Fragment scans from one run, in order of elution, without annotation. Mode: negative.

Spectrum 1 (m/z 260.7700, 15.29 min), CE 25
peaks = [(110.9300,3),(125.0950,12),(126.9031,100),(187.0953,20),(215.8265,2),(260.7699,86)]

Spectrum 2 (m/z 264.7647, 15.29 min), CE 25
peaks = [(81.9452,3),(96.9585,24),(126.9032,100),(180.0315,4),(264.7646,90)]

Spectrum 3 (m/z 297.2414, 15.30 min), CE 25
peaks = [(187.8313,2),(297.2411,100)]

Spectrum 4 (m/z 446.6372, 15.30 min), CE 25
peaks = [(126.9030,100),(163.1187,10),(174.9537,12),(208.0715,12),(374.1694,13),(379.2571,12),(382.9982,11)]

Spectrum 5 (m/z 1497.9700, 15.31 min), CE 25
peaks = [(78.8989,4),(78.9573,18),(152.9939,41),(178.7913,3),(279.2307,100),(279.2645,6),(280.2341,21),(327.8042,3),(329.2468,5),(415.2233,29),(416.2257,7),(433.2339,11),(487.8929,3),(695.4583,9),(696.4675,5),(745.4789,5)]

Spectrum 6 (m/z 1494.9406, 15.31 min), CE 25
peaks = [(78.9573,5),(84.9810,2),(124.9381,2),(152.9940,18),(254.9411,3),(279.2308,100),(280.2329,4),(303.2301,17),(415.2229,25),(439.2191,4),(853.4374,18),(877.4343,19),(970.2711,3),(1133.2595,3),(1494.9244,3)]

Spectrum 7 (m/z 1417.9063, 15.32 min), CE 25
peaks = [(110.9322,99),(152.0326,86),(188.2382,100),(222.2310,100),(228.7764,91),(698.7123,93)]

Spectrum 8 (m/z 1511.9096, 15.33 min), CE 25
peaks = [(99.3599,13),(113.3265,13),(152.9944,21),(185.5044,14),(231.9980,16),(253.2152,24),(279.2314,100),(315.1596,16),(316.5002,15),(415.2195,28),(504.3987,16),(616.9617,16),(679.5428,15),(699.6603,16),(827.4236,26),(853.4289,20),(1443.9453,30)]

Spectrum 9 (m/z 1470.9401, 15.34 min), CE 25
peaks = [(78.9573,4),(152.9939,15),(254.9427,2),(279.2309,100),(280.2342,4),(415.2231,26),(591.2079,3),(751.4883,3),(853.4355,32),(854.4335,4),(1470.9407,5)]

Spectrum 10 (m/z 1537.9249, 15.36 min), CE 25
peaks = [(76.4290,21),(98.2626,24),(108.6773,22),(226.7532,67),(250.0380,24),(279.2303,100),(301.5543,49),(302.3269,26),(339.3718,21),(415.2224,39),(853.4244,45),(1366.4419,28),(1469.9073,31)]

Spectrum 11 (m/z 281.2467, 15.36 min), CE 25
peaks = [(281.0168,6),(281.1398,6),(281.1732,12),(281.2108,15),(281.2459,100)]

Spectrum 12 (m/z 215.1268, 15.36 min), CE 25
peaks = [(214.9581,1),(215.0078,100),(215.0466,1),(215.0558,1),(215.1259,1)]

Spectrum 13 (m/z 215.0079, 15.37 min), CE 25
peaks = [(214.9581,1),(215.0078,100),(215.0559,1)]

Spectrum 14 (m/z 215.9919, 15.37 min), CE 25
peaks = [(144.0068,2),(215.9916,100)]

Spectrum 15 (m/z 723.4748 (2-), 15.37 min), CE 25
peaks = [(152.9937,7),(279.2310,100),(415.2224,19),(592.3537,4),(723.4716,4)]

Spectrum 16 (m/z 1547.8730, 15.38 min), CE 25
peaks = [(78.9573,20),(94.8540,9),(96.9584,10),(98.2603,10),(129.8855,9),(144.8889,12),(149.6486,9),(152.9940,25),(279.2307,100),(280.2339,33),(415.2229,31),(416.2279,12),(433.2301,12),(623.1428,24),(654.5491,9),(695.4603,19),(696.4739,11),(714.2017,10),(715.1851,12),(894.8474,10),(1351.6299,9),(1448.9673,10)]

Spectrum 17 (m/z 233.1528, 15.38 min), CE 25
peaks = [(78.9571,7),(84.9970,2),(96.9678,5),(97.0640,15),(99.9240,5),(100.9241,7),(115.9184,4),(116.9191,11),(117.9266,5),(144.9505,4),(145.9220,5),(159.0644,31),(176.9411,9),(187.9341,5),(188.9409,18),(219.9234,5),(233.1529,100)]

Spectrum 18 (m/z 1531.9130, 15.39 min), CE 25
peaks = [(78.6607,64),(114.5614,46),(191.7917,63),(228.3958,100),(301.5382,77),(550.1559,55)]

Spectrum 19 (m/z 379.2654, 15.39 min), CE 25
peaks = [(80.9331,75),(114.8800,100),(122.8799,87),(164.1279,84),(197.1719,98),(259.0776,86),(323.1421,94)]

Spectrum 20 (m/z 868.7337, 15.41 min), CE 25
peaks = [(80.0658,25),(144.8848,25),(281.3340,25),(303.2307,100)]

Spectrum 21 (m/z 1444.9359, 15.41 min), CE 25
peaks = [(152.9942,31),(158.1458,17),(160.0876,18),(216.1476,15),(253.2159,35),(279.2297,100),(393.3321,16),(415.2234,31),(548.8286,17),(827.4206,42),(853.4338,37)]

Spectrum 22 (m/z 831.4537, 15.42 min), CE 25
peaks = [(78.9572,19),(125.0592,9),(144.8862,10),(152.9943,28),(279.2310,100),(283.9777,11),(342.0592,10),(415.2203,47),(423.4901,10),(515.2729,10),(695.4703,19),(711.5958,11),(831.4492,54)]

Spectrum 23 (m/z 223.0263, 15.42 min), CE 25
peaks = [(94.0345,1),(144.8812,2),(179.1063,2),(179.1414,2),(223.0264,100)]

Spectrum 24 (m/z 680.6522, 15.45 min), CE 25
peaks = [(80.7072,60),(97.6110,56),(231.0471,100),(234.5018,60),(624.0807,68)]

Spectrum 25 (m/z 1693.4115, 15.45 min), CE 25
peaks = [(81.4909,5),(91.0202,43),(92.9996,12),(98.9890,5),(110.9190,7),(113.6297,5),(148.2662,6),(148.5330,6),(149.0076,38),(165.0387,79),(219.9327,6),(223.0262,100),(224.0266,13),(239.0567,20),(297.0446,9),(301.5495,12),(317.5097,6),(559.1473,5),(614.4955,6),(775.2412,6),(945.9600,7),(1070.5282,5)]

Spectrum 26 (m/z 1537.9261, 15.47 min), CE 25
peaks = [(78.6611,21),(87.6385,24),(110.9222,25),(168.0204,30),(279.2304,100),(301.5433,80),(342.4922,24),(415.2231,40),(458.9578,26),(853.4230,46),(1115.9874,30),(1164.8865,30),(1469.9246,52)]

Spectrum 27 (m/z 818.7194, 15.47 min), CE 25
peaks = [(92.1158,28),(110.9202,34),(187.9094,29),(253.2161,100),(255.2307,31),(428.8630,30)]

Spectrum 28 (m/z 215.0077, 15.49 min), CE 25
peaks = [(215.0079,100),(215.0470,1),(215.0569,1)]

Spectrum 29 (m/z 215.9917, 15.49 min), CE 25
peaks = [(144.0070,2),(215.9914,100)]

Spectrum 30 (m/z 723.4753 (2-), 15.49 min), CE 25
peaks = [(91.8007,3),(152.9941,7),(159.7597,3),(187.6637,3),(211.9693,3),(227.6902,4),(227.7125,6),(243.7130,3),(279.2310,100),(301.5290,4),(335.5191,3),(415.2223,21),(420.5937,3),(470.5012,3),(592.3630,4),(676.6522,17),(677.6628,4),(695.4527,4),(723.4730,4),(1276.5513,4)]

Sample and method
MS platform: Thermo Q Exactive Plus Orbitrap
Preparation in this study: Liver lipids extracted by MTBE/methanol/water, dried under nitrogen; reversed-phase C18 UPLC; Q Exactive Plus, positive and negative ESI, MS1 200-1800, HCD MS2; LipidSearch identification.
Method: negative mode, reversed phase C18
Run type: pooled QC
Run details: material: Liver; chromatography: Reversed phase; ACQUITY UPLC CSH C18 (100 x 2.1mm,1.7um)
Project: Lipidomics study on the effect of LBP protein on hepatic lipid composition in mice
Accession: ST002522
